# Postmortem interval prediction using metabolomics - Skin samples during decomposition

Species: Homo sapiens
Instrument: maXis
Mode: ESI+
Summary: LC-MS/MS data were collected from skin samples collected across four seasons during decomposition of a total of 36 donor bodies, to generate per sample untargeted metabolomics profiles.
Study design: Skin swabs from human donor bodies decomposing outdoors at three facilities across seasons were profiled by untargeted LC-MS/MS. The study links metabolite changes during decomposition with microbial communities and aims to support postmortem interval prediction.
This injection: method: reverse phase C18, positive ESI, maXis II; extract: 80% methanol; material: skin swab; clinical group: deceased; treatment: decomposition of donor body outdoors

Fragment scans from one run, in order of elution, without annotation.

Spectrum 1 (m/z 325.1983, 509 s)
mz[269.088]=2
mz[277.189]=4
mz[289.164]=6
mz[323.130]=3
mz[323.173]=6
mz[325.199]=100

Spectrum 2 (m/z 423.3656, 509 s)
mz[81.069]=48
mz[97.104]=50
mz[109.101]=71
mz[163.151]=53
mz[165.173]=59
mz[179.136]=45
mz[180.993]=100
mz[201.159]=56
mz[219.183]=86
mz[237.057]=85
mz[241.193]=47
mz[269.218]=45
mz[293.119]=63
mz[324.285]=46
mz[327.275]=68
mz[349.180]=49
mz[367.189]=62
mz[421.320]=68

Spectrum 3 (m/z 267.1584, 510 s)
mz[162.066]=100
mz[171.117]=100

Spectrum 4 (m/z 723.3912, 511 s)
mz[109.104]=12
mz[171.134]=23
mz[201.151]=11
mz[211.151]=15
mz[217.195]=12
mz[241.054]=12
mz[276.219]=13
mz[287.223]=13
mz[293.273]=13
mz[337.166]=13
mz[396.353]=18
mz[611.264]=12
mz[612.302]=18
mz[667.326]=19
mz[679.444]=12
mz[720.440]=13
mz[721.481]=17
mz[723.383]=100

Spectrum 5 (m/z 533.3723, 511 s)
mz[203.172]=31
mz[229.141]=51
mz[249.105]=100
mz[250.115]=42
mz[276.954]=26
mz[277.181]=40
mz[282.282]=36
mz[325.211]=33
mz[331.184]=32
mz[363.801]=58
mz[393.305]=47
mz[431.307]=28
mz[489.999]=52
mz[512.406]=37
mz[531.188]=30
mz[531.212]=26
mz[531.366]=87
mz[531.391]=73

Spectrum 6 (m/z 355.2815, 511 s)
mz[173.098]=99
mz[179.184]=83
mz[182.161]=67
mz[237.110]=59
mz[353.237]=100
mz[353.304]=87

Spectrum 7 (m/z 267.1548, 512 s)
mz[123.079]=90
mz[207.128]=100

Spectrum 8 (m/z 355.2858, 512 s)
mz[97.102]=12
mz[144.052]=16
mz[167.109]=17
mz[167.145]=14
mz[184.129]=13
mz[191.170]=14
mz[196.093]=12
mz[233.234]=16
mz[259.044]=12
mz[276.201]=8
mz[321.309]=16
mz[337.195]=12
mz[337.324]=11
mz[353.204]=15
mz[355.281]=100

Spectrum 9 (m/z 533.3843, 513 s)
mz[149.094]=2
mz[151.113]=3
mz[162.105]=3
mz[187.148]=3
mz[216.926]=2
mz[249.053]=3
mz[249.076]=2
mz[298.220]=3
mz[298.246]=3
mz[313.276]=2
mz[325.158]=3
mz[331.019]=2
mz[375.298]=2
mz[393.313]=2
mz[437.319]=3
mz[531.329]=4
mz[531.403]=6
mz[533.381]=100

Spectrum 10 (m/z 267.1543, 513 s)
mz[249.119]=11
mz[249.152]=16
mz[250.177]=18
mz[265.212]=3
mz[267.151]=100

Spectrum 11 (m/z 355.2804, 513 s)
mz[99.050]=15
mz[125.123]=15
mz[147.082]=9
mz[156.171]=11
mz[211.093]=8
mz[268.238]=8
mz[281.238]=7
mz[353.311]=5
mz[355.280]=100

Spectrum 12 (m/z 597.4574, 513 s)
mz[111.116]=14
mz[119.081]=21
mz[174.117]=15
mz[175.101]=18
mz[209.019]=13
mz[232.140]=17
mz[273.226]=25
mz[280.237]=20
mz[281.254]=17
mz[289.179]=18
mz[311.255]=21
mz[383.340]=15
mz[405.354]=16
mz[423.352]=100
mz[424.334]=20
mz[424.372]=37
mz[427.155]=13
mz[456.396]=14

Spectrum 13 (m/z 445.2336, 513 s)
mz[111.095]=14
mz[112.123]=18
mz[179.068]=20
mz[183.092]=23
mz[213.133]=17
mz[233.065]=22
mz[236.161]=16
mz[315.098]=15
mz[329.236]=16
mz[389.110]=21
mz[389.165]=16
mz[403.217]=22
mz[407.290]=21
mz[407.336]=16
mz[407.376]=18
mz[424.392]=17
mz[425.400]=16
mz[443.335]=100

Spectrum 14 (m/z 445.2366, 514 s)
mz[96.073]=30
mz[102.867]=21
mz[111.115]=21
mz[134.082]=41
mz[210.240]=22
mz[227.029]=27
mz[231.130]=25
mz[233.061]=21
mz[259.031]=18
mz[287.095]=17
mz[371.141]=19
mz[390.174]=18
mz[427.341]=20
mz[443.232]=40
mz[443.322]=71
mz[443.394]=17
mz[443.414]=18
mz[445.234]=100

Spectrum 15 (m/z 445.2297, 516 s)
mz[93.056]=45
mz[97.085]=57
mz[153.126]=44
mz[179.067]=89
mz[233.082]=98
mz[245.231]=44
mz[259.031]=56
mz[263.245]=51
mz[309.234]=41
mz[315.097]=71
mz[316.104]=57
mz[316.258]=44
mz[363.379]=38
mz[389.176]=58
mz[407.401]=38
mz[443.297]=63
mz[443.326]=100
mz[443.389]=38

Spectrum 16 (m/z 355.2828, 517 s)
mz[187.153]=3
mz[305.719]=6
mz[312.336]=9
mz[339.344]=8
mz[353.228]=3
mz[355.286]=100

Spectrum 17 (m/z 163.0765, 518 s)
mz[105.036]=17
mz[163.074]=100

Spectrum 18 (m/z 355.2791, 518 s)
mz[97.094]=57
mz[166.062]=34
mz[181.109]=100
mz[241.184]=61
mz[244.219]=47
mz[353.270]=53

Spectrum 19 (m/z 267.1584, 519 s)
mz[236.203]=56
mz[249.160]=100
mz[265.137]=45

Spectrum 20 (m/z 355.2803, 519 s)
mz[111.102]=14
mz[145.063]=13
mz[156.162]=8
mz[223.175]=8
mz[332.294]=9
mz[335.262]=5
mz[337.230]=7
mz[353.209]=8
mz[353.265]=15
mz[353.323]=11
mz[355.282]=100

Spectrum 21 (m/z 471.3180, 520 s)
mz[125.128]=41
mz[191.186]=66
mz[213.153]=48
mz[235.217]=46
mz[261.118]=81
mz[377.416]=53
mz[387.075]=46
mz[395.346]=52
mz[396.173]=31
mz[418.342]=43
mz[426.294]=34
mz[434.271]=46
mz[453.402]=74
mz[453.438]=29
mz[468.362]=60
mz[469.266]=51
mz[469.333]=54
mz[469.375]=100

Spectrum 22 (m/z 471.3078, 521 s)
mz[95.084]=11
mz[161.040]=11
mz[169.106]=7
mz[191.167]=10
mz[261.107]=9
mz[281.212]=8
mz[343.252]=6
mz[411.276]=9
mz[411.327]=8
mz[415.048]=10
mz[429.370]=11
mz[430.325]=7
mz[437.355]=10
mz[444.986]=9
mz[453.378]=8
mz[453.470]=8
mz[469.354]=11
mz[471.305]=100

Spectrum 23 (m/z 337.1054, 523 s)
mz[115.152]=1
mz[125.137]=3
mz[135.121]=2
mz[175.148]=2
mz[283.118]=1
mz[296.105]=1
mz[317.179]=2
mz[321.296]=1
mz[321.322]=3
mz[335.173]=2
mz[337.107]=100

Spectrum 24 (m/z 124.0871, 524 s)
mz[123.094]=13
mz[124.016]=5
mz[124.064]=16
mz[124.086]=100

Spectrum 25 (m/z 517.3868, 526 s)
mz[100.042]=5
mz[189.079]=10
mz[195.142]=13
mz[205.161]=6
mz[207.095]=5
mz[233.110]=80
mz[234.120]=25
mz[235.134]=16
mz[251.124]=14
mz[261.161]=6
mz[263.142]=5
mz[319.284]=4
mz[356.235]=5
mz[395.332]=9
mz[437.199]=5
mz[444.300]=7
mz[498.423]=7
mz[517.384]=100

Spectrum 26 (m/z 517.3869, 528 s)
mz[131.083]=8
mz[159.112]=13
mz[191.132]=11
mz[195.092]=9
mz[203.154]=13
mz[233.114]=100
mz[233.171]=19
mz[234.129]=10
mz[235.089]=8
mz[235.130]=41
mz[251.110]=11
mz[257.228]=8
mz[291.205]=8
mz[308.302]=15
mz[459.189]=10
mz[496.415]=12
mz[515.303]=9
mz[515.371]=13

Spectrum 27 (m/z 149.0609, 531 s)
mz[105.026]=100

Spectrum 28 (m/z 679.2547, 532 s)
mz[178.136]=11
mz[231.130]=11
mz[243.119]=9
mz[250.041]=10
mz[262.134]=9
mz[265.105]=8
mz[291.166]=8
mz[337.041]=13
mz[337.096]=49
mz[338.098]=13
mz[364.946]=14
mz[365.138]=100
mz[366.134]=18
mz[445.282]=10
mz[560.464]=10
mz[676.533]=8
mz[677.467]=9
mz[677.572]=16

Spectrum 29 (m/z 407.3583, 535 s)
mz[95.084]=15
mz[109.105]=5
mz[121.101]=17
mz[137.129]=7
mz[148.119]=7
mz[171.125]=5
mz[175.149]=12
mz[189.159]=9
mz[201.159]=7
mz[203.180]=42
mz[217.153]=6
mz[217.192]=17
mz[218.194]=6
mz[227.187]=6
mz[257.230]=5
mz[297.221]=5
mz[389.333]=7
mz[407.364]=100

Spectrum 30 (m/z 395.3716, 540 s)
mz[85.106]=15
mz[124.114]=14
mz[133.080]=21
mz[133.103]=17
mz[147.123]=20
mz[159.121]=26
mz[199.139]=20
mz[199.170]=20
mz[207.220]=17
mz[251.154]=19
mz[254.165]=13
mz[287.283]=17
mz[344.288]=15
mz[361.383]=17
mz[377.365]=15
mz[393.203]=19
mz[393.318]=20
mz[395.366]=100

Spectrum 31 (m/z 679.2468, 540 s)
mz[102.941]=4
mz[121.097]=4
mz[124.080]=4
mz[157.124]=4
mz[215.088]=4
mz[237.153]=4
mz[285.200]=3
mz[337.112]=35
mz[338.092]=9
mz[338.112]=9
mz[365.136]=100
mz[366.134]=21
mz[379.236]=7
mz[413.391]=4
mz[551.470]=3
mz[663.429]=5
mz[677.431]=5
mz[677.565]=6

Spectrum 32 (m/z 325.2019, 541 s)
mz[151.152]=6
mz[164.895]=9
mz[254.141]=8
mz[269.099]=7
mz[325.199]=100

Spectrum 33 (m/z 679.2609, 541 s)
mz[111.061]=5
mz[116.079]=6
mz[124.078]=5
mz[177.117]=4
mz[199.170]=9
mz[228.145]=5
mz[301.272]=5
mz[337.028]=5
mz[337.049]=5
mz[337.104]=36
mz[338.115]=16
mz[365.140]=100
mz[366.136]=14
mz[367.131]=5
mz[379.213]=5
mz[383.266]=4
mz[677.478]=8
mz[677.579]=7

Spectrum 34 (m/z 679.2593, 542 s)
mz[227.108]=5
mz[337.055]=6
mz[337.105]=64
mz[338.082]=4
mz[338.114]=10
mz[343.185]=4
mz[365.059]=4
mz[365.136]=100
mz[366.136]=15
mz[367.129]=9
mz[397.287]=4
mz[416.299]=5
mz[496.233]=5
mz[675.498]=4
mz[676.446]=9
mz[676.485]=5
mz[677.449]=7
mz[677.493]=7

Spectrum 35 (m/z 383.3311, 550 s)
mz[156.877]=7
mz[161.094]=9
mz[161.132]=8
mz[166.161]=7
mz[175.120]=11
mz[231.208]=6
mz[247.234]=7
mz[248.218]=6
mz[248.251]=11
mz[268.269]=7
mz[286.049]=10
mz[308.201]=10
mz[325.298]=7
mz[326.266]=10
mz[381.124]=11
mz[381.250]=11
mz[381.325]=7
mz[383.328]=100

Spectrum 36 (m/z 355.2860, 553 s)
mz[223.061]=100
mz[299.243]=39
mz[338.342]=42
mz[353.152]=19

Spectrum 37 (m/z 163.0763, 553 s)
mz[104.924]=11
mz[105.035]=17
mz[107.074]=8
mz[163.077]=100

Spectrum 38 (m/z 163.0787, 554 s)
mz[105.036]=15
mz[163.077]=100

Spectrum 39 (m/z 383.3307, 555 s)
mz[85.093]=10
mz[137.138]=7
mz[161.102]=15
mz[161.128]=9
mz[163.075]=11
mz[164.152]=10
mz[171.113]=7
mz[187.084]=10
mz[190.119]=6
mz[225.159]=6
mz[243.182]=9
mz[269.242]=7
mz[300.151]=7
mz[327.272]=7
mz[381.088]=12
mz[381.327]=8
mz[381.353]=9
mz[383.336]=100

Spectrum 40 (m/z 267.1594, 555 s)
mz[98.969]=49
mz[209.117]=100

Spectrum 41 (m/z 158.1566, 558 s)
mz[158.025]=11
mz[158.098]=5
mz[158.122]=21
mz[158.159]=100

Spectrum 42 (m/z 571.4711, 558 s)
mz[125.130]=5
mz[175.144]=7
mz[189.110]=5
mz[231.189]=4
mz[233.184]=5
mz[261.104]=9
mz[271.209]=5
mz[275.240]=5
mz[283.232]=5
mz[337.099]=9
mz[365.144]=6
mz[383.329]=7
mz[411.360]=100
mz[411.414]=5
mz[412.313]=15
mz[412.364]=28
mz[413.355]=6
mz[413.379]=6

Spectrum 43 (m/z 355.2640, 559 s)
mz[90.052]=100
mz[101.060]=49
mz[317.926]=52
mz[338.337]=64
mz[353.197]=97

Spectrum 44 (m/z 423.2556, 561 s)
mz[101.020]=19
mz[123.121]=27
mz[133.106]=15
mz[157.106]=20
mz[180.953]=15
mz[180.992]=100
mz[191.069]=15
mz[205.193]=18
mz[237.044]=29
mz[271.214]=21
mz[293.119]=38
mz[337.102]=15
mz[349.170]=21
mz[367.112]=14
mz[367.187]=18
mz[373.375]=15
mz[421.357]=40
mz[423.257]=79

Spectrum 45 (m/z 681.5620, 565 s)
mz[93.071]=6
mz[121.062]=5
mz[139.084]=6
mz[151.002]=4
mz[162.133]=5
mz[217.191]=4
mz[307.260]=7
mz[337.030]=8
mz[337.109]=66
mz[338.099]=11
mz[364.978]=5
mz[365.054]=6
mz[365.130]=100
mz[366.138]=24
mz[367.137]=8
mz[467.360]=5
mz[678.546]=13
mz[679.562]=31

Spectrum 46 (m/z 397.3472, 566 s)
mz[83.089]=16
mz[119.090]=6
mz[121.103]=6
mz[133.092]=7
mz[145.100]=7
mz[147.110]=5
mz[159.128]=8
mz[162.132]=7
mz[187.146]=7
mz[227.163]=7
mz[233.237]=6
mz[241.191]=7
mz[311.249]=6
mz[339.121]=7
mz[341.303]=7
mz[395.349]=31
mz[395.379]=25
mz[397.352]=100

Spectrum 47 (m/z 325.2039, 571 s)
mz[117.092]=9
mz[189.160]=9
mz[243.107]=7
mz[269.105]=7
mz[323.165]=5
mz[323.192]=14
mz[325.202]=100

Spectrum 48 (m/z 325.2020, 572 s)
mz[105.075]=8
mz[133.107]=6
mz[155.013]=6
mz[212.001]=6
mz[243.878]=4
mz[246.170]=9
mz[261.876]=5
mz[267.128]=8
mz[269.129]=5
mz[291.202]=7
mz[307.236]=5
mz[309.188]=16
mz[323.186]=6
mz[325.202]=100

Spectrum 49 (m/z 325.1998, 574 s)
mz[78.025]=3
mz[195.098]=13
mz[209.163]=8
mz[213.051]=9
mz[243.175]=5
mz[267.103]=9
mz[267.129]=6
mz[273.181]=6
mz[303.907]=8
mz[309.157]=9
mz[323.197]=7
mz[325.195]=100

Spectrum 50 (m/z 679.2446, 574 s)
mz[133.083]=3
mz[179.082]=3
mz[283.257]=23
mz[305.165]=4
mz[335.218]=3
mz[337.106]=33
mz[337.234]=3
mz[338.102]=5
mz[339.068]=4
mz[365.137]=100
mz[366.138]=19
mz[367.125]=4
mz[415.342]=4
mz[645.417]=3
mz[676.460]=3
mz[676.626]=7
mz[677.525]=5
mz[677.622]=5

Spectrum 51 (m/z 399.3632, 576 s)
mz[97.067]=75
mz[121.107]=80
mz[149.129]=47
mz[157.086]=69
mz[164.145]=44
mz[177.121]=64
mz[178.102]=79
mz[193.186]=69
mz[204.165]=52
mz[279.165]=55
mz[284.246]=24
mz[299.264]=22
mz[303.308]=30
mz[337.095]=28
mz[341.226]=40
mz[381.340]=100
mz[397.254]=28
mz[397.368]=64

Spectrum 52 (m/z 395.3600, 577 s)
mz[83.088]=24
mz[93.064]=17
mz[145.089]=11
mz[159.115]=20
mz[161.133]=12
mz[165.164]=13
mz[227.172]=11
mz[287.275]=10
mz[337.070]=21
mz[337.109]=42
mz[338.086]=13
mz[339.181]=6
mz[352.987]=11
mz[393.363]=13
mz[393.392]=17
mz[395.358]=100

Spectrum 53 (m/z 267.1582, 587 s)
mz[112.020]=6
mz[264.990]=4
mz[265.153]=8
mz[267.154]=100

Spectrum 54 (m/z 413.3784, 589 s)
mz[95.081]=6
mz[97.062]=14
mz[109.069]=22
mz[111.105]=7
mz[143.084]=6
mz[147.123]=7
mz[173.116]=6
mz[185.133]=6
mz[191.188]=8
mz[199.118]=6
mz[203.139]=5
mz[215.178]=6
mz[275.276]=5
mz[328.980]=5
mz[395.376]=11
mz[411.249]=5
mz[411.363]=25
mz[413.372]=100

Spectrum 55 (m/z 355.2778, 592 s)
mz[163.079]=7
mz[213.008]=13
mz[222.048]=11
mz[283.173]=2
mz[293.151]=4
mz[337.265]=7
mz[353.274]=9
mz[355.281]=100

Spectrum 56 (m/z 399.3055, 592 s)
mz[233.077]=8
mz[330.013]=6
mz[337.112]=25
mz[377.080]=9
mz[397.297]=6
mz[397.348]=9
mz[399.311]=100

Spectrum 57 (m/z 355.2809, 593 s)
mz[222.038]=5
mz[353.173]=5
mz[355.280]=100

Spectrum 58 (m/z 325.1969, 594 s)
mz[97.101]=5
mz[137.007]=7
mz[154.152]=6
mz[207.264]=4
mz[236.056]=4
mz[267.118]=7
mz[325.200]=100

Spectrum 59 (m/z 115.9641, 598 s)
mz[74.925]=10
mz[85.942]=10
mz[92.943]=13
mz[102.948]=15
mz[115.965]=100

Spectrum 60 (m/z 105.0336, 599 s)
mz[77.035]=12
mz[105.033]=100

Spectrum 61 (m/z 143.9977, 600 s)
mz[74.937]=18
mz[79.044]=5
mz[84.958]=32
mz[100.962]=20
mz[102.957]=20
mz[105.035]=100
mz[114.959]=24
mz[115.965]=27
mz[117.982]=25
mz[121.962]=31
mz[122.021]=18
mz[126.953]=20
mz[131.967]=37
mz[131.988]=7
mz[132.946]=29
mz[132.964]=59
mz[133.967]=20
mz[137.009]=13

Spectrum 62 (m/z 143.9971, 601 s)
mz[83.931]=30
mz[84.955]=22
mz[97.968]=41
mz[102.945]=19
mz[103.943]=22
mz[105.029]=79
mz[113.965]=20
mz[114.955]=27
mz[116.999]=21
mz[121.967]=46
mz[122.018]=100
mz[131.957]=44
mz[132.966]=41
mz[132.987]=34
mz[134.021]=30
mz[134.978]=21
mz[141.957]=25
mz[144.001]=58
